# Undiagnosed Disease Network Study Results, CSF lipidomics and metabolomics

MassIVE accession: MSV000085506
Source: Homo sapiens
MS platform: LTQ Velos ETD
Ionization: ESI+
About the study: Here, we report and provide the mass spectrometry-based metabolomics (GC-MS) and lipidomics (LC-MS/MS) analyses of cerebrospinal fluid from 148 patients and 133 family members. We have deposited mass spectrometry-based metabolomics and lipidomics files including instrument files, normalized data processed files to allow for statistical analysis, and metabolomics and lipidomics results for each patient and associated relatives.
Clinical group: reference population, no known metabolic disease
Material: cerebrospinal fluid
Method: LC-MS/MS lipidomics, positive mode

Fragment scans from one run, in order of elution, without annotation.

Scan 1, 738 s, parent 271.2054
121.152 = 6.7
159.026 = 42.0
187.196 = 3.1
201.239 = 2.3
213.241 = 3.1
215.098 = 100.0
229.230 = 2.8

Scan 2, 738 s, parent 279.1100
149.107 = 20.9
159.191 = 4.0
166.978 = 5.7
187.145 = 6.5
193.134 = 5.4
205.022 = 96.4
215.108 = 35.6
223.060 = 100.0
225.138 = 3.4
261.170 = 4.1

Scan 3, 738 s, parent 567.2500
223.052 = 16.2
224.056 = 17.6
280.118 = 16.5
377.093 = 18.9
378.094 = 28.3
454.131 = 11.6
455.128 = 22.4
510.192 = 18.8
511.193 = 58.1
567.255 = 100.0

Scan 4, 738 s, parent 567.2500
271.176 = 2.5
272.187 = 4.1
273.168 = 3.9
335.212 = 4.5
336.194 = 7.4
337.155 = 7.4
455.167 = 5.2
509.346 = 3.0
510.276 = 27.9
511.205 = 100.0

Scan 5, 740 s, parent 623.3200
271.191 = 6.3
272.195 = 7.8
335.180 = 5.5
336.173 = 8.5
337.175 = 7.7
434.132 = 7.9
510.178 = 14.1
511.185 = 29.3
566.277 = 24.9
567.230 = 100.0

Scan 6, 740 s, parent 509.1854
223.018 = 13.5
279.137 = 8.1
397.004 = 4.8
453.103 = 100.0

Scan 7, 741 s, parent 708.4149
410.340 = 18.1
502.379 = 36.6
563.994 = 21.9
621.455 = 95.5
622.410 = 100.0
624.021 = 21.5
650.245 = 16.0
652.034 = 33.0
673.352 = 34.0
690.600 = 22.7

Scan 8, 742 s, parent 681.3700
500.555 = 6.4
596.023 = 9.3
621.297 = 32.9
622.320 = 100.0
623.432 = 4.8
639.378 = 6.8
661.963 = 7.4
662.752 = 7.2
663.575 = 9.5
672.998 = 4.2

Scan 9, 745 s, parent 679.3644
445.024 = 27.0
527.525 = 41.6
533.215 = 38.9
595.301 = 27.1
597.142 = 42.8
605.183 = 22.5
635.173 = 28.6
636.960 = 18.8
661.362 = 57.8
662.405 = 100.0

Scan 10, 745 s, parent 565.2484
215.165 = 4.4
241.250 = 4.4
271.191 = 12.5
279.076 = 4.6
335.130 = 18.6
453.100 = 7.8
509.174 = 100.0

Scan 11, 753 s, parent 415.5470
115.017 = 100.0
119.114 = 2.5
357.125 = 3.7
397.238 = 2.3

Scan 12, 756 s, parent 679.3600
594.047 = 17.3
594.843 = 7.3
618.632 = 7.7
619.366 = 8.6
620.721 = 5.7
621.381 = 15.9
634.814 = 5.9
643.246 = 10.2
661.238 = 29.5
662.444 = 100.0

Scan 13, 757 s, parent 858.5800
721.518 = 23.5
740.092 = 23.4
773.187 = 100.0
774.133 = 40.3
781.622 = 52.0
792.528 = 20.8
797.664 = 20.0
798.567 = 28.5
800.586 = 32.7
840.308 = 35.3

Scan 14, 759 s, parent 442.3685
219.209 = 10.6
313.014 = 59.5
357.224 = 55.0
358.012 = 9.6
368.999 = 100.0
382.151 = 29.2
383.129 = 11.8
384.322 = 9.9
424.308 = 46.8
425.205 = 17.0

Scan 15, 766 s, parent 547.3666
237.241 = 10.0
329.188 = 15.3
337.377 = 21.7
462.836 = 9.9
487.189 = 19.5
489.178 = 13.6
510.940 = 9.5
529.316 = 66.7
530.385 = 100.0
538.423 = 12.0

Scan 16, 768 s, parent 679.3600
594.179 = 23.9
595.040 = 6.3
597.032 = 5.6
618.568 = 6.9
619.407 = 10.4
621.115 = 31.8
623.372 = 6.0
643.189 = 6.8
661.423 = 57.4
662.459 = 100.0

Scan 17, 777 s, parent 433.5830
127.132 = 10.6
133.130 = 100.0
141.091 = 14.5
275.141 = 20.1
347.848 = 10.6
358.351 = 14.2
359.270 = 35.5
377.188 = 21.5
415.293 = 38.8
416.252 = 35.8

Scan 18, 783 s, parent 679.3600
593.935 = 20.5
594.819 = 9.2
616.360 = 4.7
618.966 = 14.9
619.891 = 6.9
621.198 = 18.4
623.417 = 8.4
643.308 = 7.4
661.440 = 41.8
662.528 = 100.0

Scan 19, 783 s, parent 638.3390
283.265 = 3.2
337.025 = 7.1
338.027 = 3.7
393.088 = 9.9
394.090 = 9.8
469.113 = 2.7
525.181 = 12.4
526.185 = 37.0
581.242 = 16.0
582.247 = 100.0

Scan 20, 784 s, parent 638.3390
552.910 = 3.4
553.868 = 3.0
578.279 = 2.4
580.189 = 3.4
581.231 = 17.3
582.165 = 100.0
620.256 = 3.8
621.342 = 3.4
629.433 = 10.8
630.407 = 2.1

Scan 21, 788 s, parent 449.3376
141.151 = 44.5
289.096 = 24.7
290.155 = 40.4
291.211 = 50.1
309.258 = 24.5
363.836 = 38.2
389.149 = 38.6
390.986 = 25.7
413.260 = 23.5
431.313 = 100.0

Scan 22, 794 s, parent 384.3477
156.104 = 100.0
174.149 = 2.6
269.245 = 53.8

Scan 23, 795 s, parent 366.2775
93.002 = 100.0
110.008 = 8.1
121.001 = 81.6
211.149 = 4.6
229.161 = 17.7
280.925 = 2.2
338.339 = 2.8
348.425 = 3.3

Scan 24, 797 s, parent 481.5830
120.081 = 10.2
121.087 = 79.0
122.091 = 2.0
163.076 = 3.1
181.109 = 100.0
182.112 = 3.0

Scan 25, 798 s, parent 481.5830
120.056 = 4.7
121.043 = 24.0
181.078 = 100.0
182.080 = 3.5
420.686 = 5.6
423.133 = 3.2
463.394 = 7.4
464.258 = 3.0
465.392 = 2.4
472.664 = 2.2

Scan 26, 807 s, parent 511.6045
425.713 = 26.6
426.927 = 58.3
451.355 = 61.7
453.455 = 52.7
455.317 = 69.1
479.366 = 23.1
491.564 = 20.4
493.466 = 100.0
494.469 = 35.5
503.010 = 30.2

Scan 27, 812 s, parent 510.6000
425.064 = 23.8
425.957 = 14.9
442.058 = 14.4
450.191 = 62.5
451.301 = 27.6
452.302 = 86.2
453.250 = 24.1
454.186 = 42.3
492.256 = 37.1
493.460 = 100.0

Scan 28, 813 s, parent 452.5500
111.075 = 14.7
152.074 = 3.9
153.105 = 100.0
154.087 = 5.2

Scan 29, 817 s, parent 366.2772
89.042 = 4.5
121.015 = 100.0
211.214 = 29.2
229.243 = 16.1

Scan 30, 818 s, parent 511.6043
327.104 = 14.4
426.994 = 5.3
428.015 = 6.4
438.283 = 2.6
452.286 = 15.3
453.209 = 8.9
454.280 = 5.1
454.963 = 3.9
494.261 = 15.3
495.382 = 100.0

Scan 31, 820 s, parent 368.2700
91.025 = 5.8
121.064 = 5.1
122.016 = 2.9
122.996 = 100.0
211.180 = 29.8
229.183 = 11.1

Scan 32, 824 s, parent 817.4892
264.973 = 2.5
282.962 = 100.0
535.412 = 28.6
547.271 = 2.2
557.431 = 27.9
575.438 = 4.8
799.460 = 2.2

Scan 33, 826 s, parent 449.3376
141.149 = 20.3
142.087 = 26.5
289.252 = 23.2
290.273 = 29.1
291.166 = 29.3
388.671 = 20.5
389.330 = 24.7
393.134 = 19.9
431.338 = 100.0
432.482 = 15.7

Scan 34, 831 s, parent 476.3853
370.340 = 7.7
391.125 = 9.1
415.395 = 5.1
416.353 = 18.6
418.394 = 6.9
420.262 = 5.3
444.137 = 8.3
457.501 = 11.2
458.312 = 17.7
459.231 = 100.0

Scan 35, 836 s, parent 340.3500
213.210 = 3.7
227.202 = 4.0
241.300 = 4.1
255.318 = 5.4
269.266 = 4.5
303.360 = 5.1
304.303 = 50.0
305.299 = 41.8
322.334 = 100.0
323.325 = 86.5

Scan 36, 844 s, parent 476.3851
370.305 = 11.5
390.969 = 4.9
392.031 = 3.8
416.344 = 6.3
417.352 = 18.5
418.323 = 4.4
419.192 = 5.8
444.306 = 8.1
458.432 = 12.7
459.249 = 100.0

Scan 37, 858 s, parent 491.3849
128.954 = 16.3
156.139 = 15.2
164.921 = 37.0
174.149 = 63.7
323.061 = 12.2
357.148 = 26.9
371.163 = 55.0
379.123 = 100.0
435.125 = 20.6
435.186 = 50.2

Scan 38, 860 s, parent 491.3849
270.268 = 11.5
406.014 = 13.5
431.248 = 16.2
433.206 = 14.8
435.197 = 100.0
436.108 = 12.6
473.229 = 28.1
474.225 = 12.3
482.997 = 11.7
491.389 = 57.3

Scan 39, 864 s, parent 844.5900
582.247 = 71.5
626.228 = 75.7
644.427 = 74.9
709.724 = 66.0
759.230 = 83.9
784.129 = 36.5
788.518 = 58.9
808.317 = 100.0
813.735 = 34.6
826.923 = 87.3

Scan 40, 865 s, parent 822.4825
300.171 = 4.3
386.229 = 12.6
518.249 = 13.1
548.277 = 7.4
604.319 = 100.0
766.472 = 77.9
804.527 = 3.7
805.641 = 2.9

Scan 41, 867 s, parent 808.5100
152.007 = 7.9
219.175 = 3.9
220.178 = 3.0
241.157 = 4.0
370.175 = 13.9
371.178 = 14.5
372.181 = 4.8
589.346 = 10.0
590.349 = 9.5
808.517 = 100.0

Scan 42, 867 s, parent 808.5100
241.135 = 7.5
242.127 = 4.9
370.206 = 42.3
371.169 = 40.0
372.146 = 12.0
588.398 = 33.7
589.356 = 100.0
590.323 = 64.6

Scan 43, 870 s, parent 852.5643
452.500 = 20.8
507.275 = 23.2
634.227 = 100.0
635.479 = 41.7
753.788 = 22.5
768.242 = 46.2
772.055 = 25.0
794.328 = 32.1
808.355 = 37.5
834.372 = 53.3

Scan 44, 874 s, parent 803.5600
203.182 = 4.8
204.193 = 3.8
219.147 = 100.0
220.154 = 76.4
221.128 = 19.7
729.340 = 4.8
730.417 = 13.1
784.404 = 6.7
785.502 = 12.5
786.416 = 73.0

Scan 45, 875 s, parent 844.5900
408.231 = 100.0
582.092 = 30.1
626.302 = 29.0
658.517 = 23.6
731.062 = 23.7
731.971 = 22.4
759.689 = 53.5
764.469 = 19.2
786.498 = 15.7
826.374 = 44.0

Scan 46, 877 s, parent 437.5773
101.054 = 100.0
102.071 = 4.6
138.167 = 22.2
190.223 = 6.4
377.222 = 4.5
378.329 = 5.2
379.105 = 3.5
392.235 = 4.5
419.458 = 21.0
420.503 = 70.9

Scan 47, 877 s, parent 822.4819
257.187 = 6.2
386.182 = 9.0
518.190 = 8.3
548.302 = 4.8
604.311 = 100.0
737.019 = 7.6
766.404 = 41.9
794.477 = 26.0
796.400 = 3.7
805.584 = 5.6

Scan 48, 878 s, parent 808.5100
152.007 = 5.6
219.175 = 2.7
241.157 = 2.5
370.175 = 10.7
371.178 = 11.0
372.180 = 4.2
588.342 = 2.2
589.346 = 8.5
590.349 = 8.0
808.517 = 100.0

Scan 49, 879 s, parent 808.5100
241.065 = 1.8
242.124 = 1.8
370.116 = 9.4
371.135 = 10.3
372.146 = 4.9
588.297 = 5.5
589.298 = 20.9
590.309 = 27.1
752.368 = 3.6
808.500 = 100.0

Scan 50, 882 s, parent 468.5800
85.114 = 18.5
115.947 = 10.6
132.085 = 71.3
135.072 = 24.6
329.145 = 65.7
384.007 = 8.0
409.202 = 12.4
410.195 = 8.1
450.134 = 11.6
451.342 = 100.0

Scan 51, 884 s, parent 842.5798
756.290 = 35.0
757.309 = 100.0
758.223 = 69.0
781.301 = 24.0
782.403 = 55.4
798.191 = 39.0
806.319 = 33.0
823.712 = 27.0
824.714 = 42.5
825.766 = 23.8

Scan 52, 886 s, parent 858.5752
773.132 = 100.0
774.105 = 54.8
776.774 = 48.3
798.193 = 48.2
799.270 = 51.6
800.149 = 45.8
814.706 = 61.9
822.548 = 58.3
840.428 = 88.1
841.600 = 56.4

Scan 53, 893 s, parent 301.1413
227.174 = 4.8
231.116 = 5.1
240.241 = 100.0
241.256 = 6.7
245.177 = 17.0
283.200 = 25.0

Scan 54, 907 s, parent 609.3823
283.149 = 15.9
363.172 = 19.7
419.260 = 77.6
475.266 = 100.0
549.235 = 23.6
550.642 = 11.4
553.328 = 28.3
565.584 = 13.1
591.315 = 19.3
592.389 = 14.7

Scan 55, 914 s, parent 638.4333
138.131 = 2.4
337.026 = 3.9
384.348 = 3.9
393.086 = 10.3
394.089 = 7.8
470.122 = 3.1
525.182 = 11.7
526.185 = 30.7
581.243 = 13.3
582.247 = 100.0

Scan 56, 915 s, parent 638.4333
384.382 = 3.8
470.380 = 2.7
553.246 = 4.1
554.037 = 2.5
580.210 = 3.3
581.253 = 18.7
582.213 = 100.0
583.028 = 2.9
620.519 = 3.7
629.728 = 6.7

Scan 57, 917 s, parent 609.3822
184.072 = 29.9
308.283 = 31.2
470.373 = 29.7
475.433 = 45.9
525.012 = 83.2
549.270 = 88.4
551.094 = 44.4
590.619 = 29.3
591.510 = 100.0
592.518 = 65.8

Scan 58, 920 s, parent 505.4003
385.223 = 22.8
419.943 = 48.5
422.963 = 18.5
445.213 = 32.3
446.051 = 47.7
447.344 = 25.3
478.327 = 19.3
487.375 = 39.6
488.381 = 100.0
497.118 = 99.0

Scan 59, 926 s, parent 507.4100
224.997 = 38.1
395.097 = 36.8
422.024 = 38.7
422.981 = 58.4
447.042 = 63.1
448.217 = 100.0
449.151 = 52.1
471.240 = 34.7
489.350 = 99.5
498.836 = 33.7

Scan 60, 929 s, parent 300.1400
107.911 = 2.5
167.979 = 2.0
200.167 = 1.8
213.144 = 1.7
241.097 = 6.6
244.927 = 4.6
280.768 = 1.6
282.215 = 10.8
283.251 = 11.9
300.138 = 100.0

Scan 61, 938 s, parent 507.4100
395.098 = 39.0
421.826 = 39.4
433.213 = 26.0
447.149 = 100.0
448.390 = 66.2
464.443 = 71.1
471.228 = 31.3
489.260 = 87.5
490.210 = 25.0
498.787 = 41.6

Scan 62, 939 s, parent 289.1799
195.106 = 6.8
203.207 = 12.5
204.925 = 15.2
219.112 = 5.8
229.216 = 25.9
231.220 = 17.4
243.202 = 14.6
247.938 = 7.2
271.207 = 100.0
272.263 = 23.1

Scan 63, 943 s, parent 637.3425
297.121 = 3.5
311.143 = 4.6
337.195 = 3.8
353.189 = 7.4
367.191 = 11.2
375.072 = 41.4
385.201 = 4.5
417.143 = 3.8
431.195 = 100.0
581.239 = 6.1

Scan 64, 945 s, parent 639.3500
311.142 = 4.1
312.145 = 5.2
367.204 = 4.9
368.208 = 8.3
369.211 = 5.2
376.117 = 3.8
431.176 = 10.9
432.179 = 22.7
433.182 = 15.6
639.351 = 100.0

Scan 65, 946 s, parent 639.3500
367.199 = 5.5
368.219 = 11.8
369.223 = 5.7
375.108 = 31.1
376.102 = 40.2
377.068 = 19.8
431.203 = 50.4
432.179 = 100.0
433.155 = 65.0
583.342 = 5.9

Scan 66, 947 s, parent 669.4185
166.921 = 5.4
283.265 = 8.0
369.183 = 17.6
499.241 = 100.0
500.242 = 27.9
555.304 = 79.5
556.306 = 20.8
611.361 = 16.2
612.371 = 6.8
613.269 = 14.8

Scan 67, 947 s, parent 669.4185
369.299 = 5.2
584.183 = 14.6
584.832 = 10.3
609.274 = 8.1
610.714 = 10.2
611.346 = 100.0
611.986 = 6.6
613.269 = 54.5
649.088 = 8.9
651.732 = 12.2

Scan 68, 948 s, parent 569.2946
401.108 = 19.6
457.170 = 100.0
513.233 = 16.1

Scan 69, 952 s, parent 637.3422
281.058 = 3.4
311.096 = 4.0
337.161 = 3.2
353.125 = 6.9
367.163 = 10.7
375.084 = 41.5
385.150 = 4.2
417.142 = 3.3
431.148 = 100.0
581.217 = 10.1

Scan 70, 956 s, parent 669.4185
440.339 = 17.4
477.086 = 29.9
584.559 = 25.0
606.406 = 22.6
611.200 = 100.0
613.244 = 32.2
637.629 = 20.0
651.319 = 89.7
654.520 = 18.4
660.883 = 28.1

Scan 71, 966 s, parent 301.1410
170.962 = 0.8
215.137 = 1.4
219.087 = 1.1
240.263 = 15.3
241.008 = 3.7
257.254 = 1.0
265.254 = 0.9
283.263 = 4.2
284.335 = 0.9
301.139 = 100.0

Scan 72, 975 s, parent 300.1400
124.042 = 1.9
175.154 = 1.5
198.997 = 1.7
239.860 = 5.3
241.089 = 2.3
257.228 = 4.5
270.899 = 1.6
282.150 = 11.6
283.301 = 18.2
300.142 = 100.0

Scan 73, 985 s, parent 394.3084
89.036 = 4.9
121.009 = 100.0
237.278 = 2.2
239.224 = 39.4
257.276 = 22.1

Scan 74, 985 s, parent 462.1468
136.974 = 6.9
147.065 = 7.8
149.046 = 14.2
341.018 = 36.9
342.019 = 100.0
359.029 = 10.8
360.030 = 40.3
391.081 = 4.9
391.200 = 4.8
430.089 = 32.0

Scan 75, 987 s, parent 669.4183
347.230 = 3.0
587.161 = 2.1
606.296 = 3.3
611.360 = 100.0
612.195 = 2.2
625.260 = 2.2
643.883 = 4.0
651.714 = 3.2
652.639 = 2.4

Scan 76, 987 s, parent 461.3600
97.122 = 3.8
99.059 = 49.5
141.119 = 76.9
148.972 = 6.8
154.126 = 3.0
155.112 = 65.0
289.148 = 100.0
303.262 = 70.4
307.157 = 36.7
321.236 = 28.3

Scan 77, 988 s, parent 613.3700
444.181 = 8.3
445.185 = 10.1
499.241 = 5.5
500.245 = 48.3
501.248 = 100.0
556.307 = 5.2
557.311 = 27.0
613.376 = 2.1

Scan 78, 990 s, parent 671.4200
431.317 = 16.0
487.295 = 8.6
541.364 = 13.8
559.374 = 65.5
585.983 = 33.1
611.231 = 26.8
612.347 = 100.0
613.369 = 40.7
615.460 = 17.0
653.754 = 19.5

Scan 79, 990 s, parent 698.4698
173.124 = 5.3
234.769 = 5.3
311.293 = 12.2
316.676 = 5.6
379.199 = 5.4
477.272 = 5.6
499.240 = 100.0
512.258 = 5.4
555.304 = 80.5
611.366 = 24.2

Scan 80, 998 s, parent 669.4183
341.325 = 5.7
434.292 = 7.2
529.163 = 8.3
584.706 = 7.7
597.596 = 5.3
611.369 = 100.0
613.209 = 7.5
623.514 = 7.9
627.187 = 6.3
633.338 = 8.1

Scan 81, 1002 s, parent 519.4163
434.020 = 51.7
435.019 = 35.9
445.357 = 16.3
459.202 = 51.5
460.066 = 24.7
461.165 = 54.0
483.203 = 17.6
501.436 = 100.0
502.353 = 25.3
513.803 = 15.8

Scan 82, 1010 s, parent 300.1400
119.082 = 11.2
220.145 = 13.8
233.275 = 7.4
240.038 = 27.8
242.089 = 20.3
243.001 = 7.6
245.062 = 32.9
258.271 = 23.1
282.237 = 100.0
283.214 = 66.1

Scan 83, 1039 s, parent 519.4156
375.656 = 8.3
433.965 = 11.1
434.919 = 29.7
459.268 = 25.3
460.151 = 10.3
461.196 = 26.4
483.493 = 11.5
501.411 = 45.2
502.478 = 27.0
519.409 = 100.0

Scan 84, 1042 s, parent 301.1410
202.991 = 0.9
240.261 = 12.2
241.176 = 0.7
256.320 = 0.7
259.060 = 0.6
273.115 = 1.4
283.280 = 2.2
284.254 = 1.7
301.140 = 100.0

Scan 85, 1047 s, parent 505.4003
231.228 = 9.8
381.213 = 10.8
404.295 = 14.9
445.045 = 11.5
447.098 = 13.7
467.328 = 10.8
469.485 = 9.7
487.323 = 70.5
488.410 = 100.0
497.192 = 51.8

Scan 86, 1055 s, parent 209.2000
149.050 = 100.0
152.191 = 3.9
153.106 = 6.8
163.155 = 4.5
166.198 = 2.8
167.041 = 60.1
182.215 = 36.6
191.042 = 80.3

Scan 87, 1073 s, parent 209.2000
83.050 = 3.1
100.126 = 5.4
135.152 = 2.6
139.109 = 23.6
148.999 = 100.0
153.054 = 8.3
163.188 = 3.0
166.972 = 58.0
182.186 = 34.4
191.017 = 93.0

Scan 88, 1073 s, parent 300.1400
153.051 = 23.2
168.061 = 11.9
199.033 = 13.1
239.180 = 9.6
240.171 = 14.1
240.845 = 7.9
244.816 = 25.0
281.130 = 19.2
282.352 = 48.8
283.254 = 100.0

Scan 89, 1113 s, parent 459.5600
121.015 = 7.1
122.062 = 3.6
122.980 = 100.0
301.325 = 3.5

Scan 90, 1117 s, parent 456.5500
121.042 = 100.0
420.415 = 2.2

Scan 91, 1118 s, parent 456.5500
121.005 = 100.0
438.401 = 7.5

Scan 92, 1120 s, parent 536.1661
147.066 = 18.9
149.045 = 36.9
221.085 = 12.9
223.064 = 9.2
281.052 = 100.0
299.063 = 47.2
326.967 = 13.8
341.019 = 15.7
344.977 = 11.4
415.038 = 43.6

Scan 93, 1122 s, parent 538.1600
147.066 = 30.9
149.045 = 63.8
281.052 = 87.0
282.052 = 41.7
283.049 = 100.0
299.062 = 37.1
301.060 = 45.8
328.964 = 21.2
343.016 = 21.1
417.036 = 67.8

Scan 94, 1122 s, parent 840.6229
478.341 = 12.0
526.334 = 28.1
655.550 = 38.4
755.513 = 49.0
780.431 = 19.0
781.446 = 13.2
782.526 = 100.0
793.552 = 5.1
804.582 = 9.7
805.611 = 14.9

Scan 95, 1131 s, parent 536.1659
147.066 = 20.0
149.045 = 40.0
221.085 = 13.3
223.064 = 10.2
281.052 = 100.0
299.063 = 49.1
326.967 = 13.6
341.019 = 16.4
344.977 = 11.3
415.038 = 44.6

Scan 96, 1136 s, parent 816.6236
478.411 = 22.1
502.451 = 43.2
674.932 = 6.7
675.726 = 5.2
757.581 = 8.4
758.599 = 100.0
780.645 = 17.8
781.536 = 13.2
798.683 = 6.9
799.719 = 16.6

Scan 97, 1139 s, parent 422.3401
89.052 = 2.1
120.995 = 100.0
249.273 = 2.3
267.215 = 32.4
285.208 = 25.6

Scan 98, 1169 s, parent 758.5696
184.022 = 100.0

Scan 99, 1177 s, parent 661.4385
493.252 = 23.4
549.314 = 81.8
605.377 = 100.0
661.440 = 48.3

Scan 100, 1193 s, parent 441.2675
287.341 = 40.3
315.195 = 97.1
357.173 = 65.6
359.282 = 100.0
360.300 = 37.4
381.092 = 70.6
382.185 = 42.5
383.044 = 40.0
423.370 = 93.2
424.356 = 57.5
